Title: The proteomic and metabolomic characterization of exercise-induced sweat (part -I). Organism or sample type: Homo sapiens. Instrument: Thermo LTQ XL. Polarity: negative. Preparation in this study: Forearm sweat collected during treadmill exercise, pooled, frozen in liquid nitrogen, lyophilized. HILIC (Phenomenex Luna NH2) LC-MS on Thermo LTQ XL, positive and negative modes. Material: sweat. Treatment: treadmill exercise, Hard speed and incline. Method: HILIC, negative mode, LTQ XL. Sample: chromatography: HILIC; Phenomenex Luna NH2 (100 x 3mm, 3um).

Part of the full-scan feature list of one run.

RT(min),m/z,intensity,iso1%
6.41,166.015,2.2e4,-
6.42,186.794,2.1e4,-
6.46,151.057,8.3e4,-
6.47,146.046,2.3e6,5
6.47,152.060,1.8e6,-
6.47,128.036,1.9e5,-
6.47,191.020,1.6e5,-
6.47,134.050,1.3e5,-
6.47,220.049,3.5e4,-
6.47,214.034,3.7e4,-
6.49,121.030,3.6e4,-
6.53,123.062,3.5e4,-
6.53,309.134,4.8e4,-
6.53,222.050,4.5e4,-
6.54,154.063,1.5e6,7
6.54,162.071,3.3e4,-
6.55,163.074,5.5e5,-
6.55,186.790,2.7e4,-
6.58,128.036,3.3e4,-
6.61,123.062,3.6e4,-
6.61,132.031,2.5e6,4
6.61,137.041,1.5e6,-
6.62,136.039,4.3e4,-
6.62,115.004,4.0e4,-
6.62,191.020,7.4e4,-
6.62,129.056,2.8e4,-
6.66,186.800,3.5e4,-
6.66,161.057,7.6e4,-
6.67,131.047,3.9e4,-
6.67,128.036,3.3e4,-
6.68,100.961,2.2e4,-
6.73,129.056,3.3e4,-
6.74,194.928,5.4e5,-
6.74,196.924,5.6e4,-
6.74,164.948,3.7e4,-
6.75,121.030,3.5e4,-
6.77,191.020,8.1e4,-
6.82,186.781,2.5e4,-
6.83,203.067,5.0e4,-
6.84,128.036,4.0e4,-
6.85,233.078,3.6e4,-
6.86,123.062,4.1e4,-
6.91,121.030,3.1e4,-
6.92,128.036,2.3e4,-
6.94,186.797,2.9e4,-
7.03,154.063,2.6e4,-
7.08,186.800,2.6e4,-
7.10,128.960,6.2e4,-
7.10,128.036,2.5e4,-
7.14,129.056,3.6e4,-
7.14,186.813,2.6e4,-
7.16,121.030,2.9e4,-
7.21,173.105,4.7e5,-
7.21,219.110,1.9e5,-
7.22,183.113,7.0e5,-
7.22,229.119,3.1e5,-
7.23,174.109,3.0e4,-
7.23,247.031,3.3e5,-
7.24,124.020,2.1e4,-
7.25,121.030,2.6e4,-
7.29,121.030,3.0e4,-
7.32,129.056,3.0e4,-
7.38,154.063,3.3e4,-
7.39,241.095,3.7e4,-
7.39,129.056,3.5e4,-
7.43,241.094,3.4e4,-
7.43,154.063,3.5e4,-
7.45,283.105,8.8e4,-
7.45,131.083,2.5e4,-
7.52,121.030,2.9e4,-
7.53,211.085,4.3e4,-
7.56,186.803,3.1e4,-
7.59,121.030,3.5e4,-
7.62,186.822,2.7e4,-
7.67,129.056,2.4e4,-
7.82,129.056,3.4e4,-
7.86,180.973,2.5e4,-
7.98,180.973,2.2e4,-
8.01,129.056,2.7e4,-
8.01,186.824,2.2e4,-
8.05,121.030,3.7e4,-
8.15,107.026,2.0e4,-
8.16,159.980,4.6e4,-
8.17,160.977,4.9e4,-
8.17,166.016,1.9e4,-
8.17,114.989,5.0e4,-
8.18,158.979,3.5e5,-
8.18,180.973,2.1e4,-
8.21,129.056,2.6e4,-
8.26,121.030,3.0e4,-
8.29,129.056,2.2e4,-
8.30,166.015,2.3e4,-
8.38,121.030,3.6e4,-
8.39,186.802,2.7e4,-
8.43,109.041,2.3e4,-
8.47,109.041,2.7e4,-
8.57,129.056,3.2e4,-
8.58,180.973,3.0e4,-
8.63,104.036,1.2e5,-
8.64,118.051,3.3e4,-
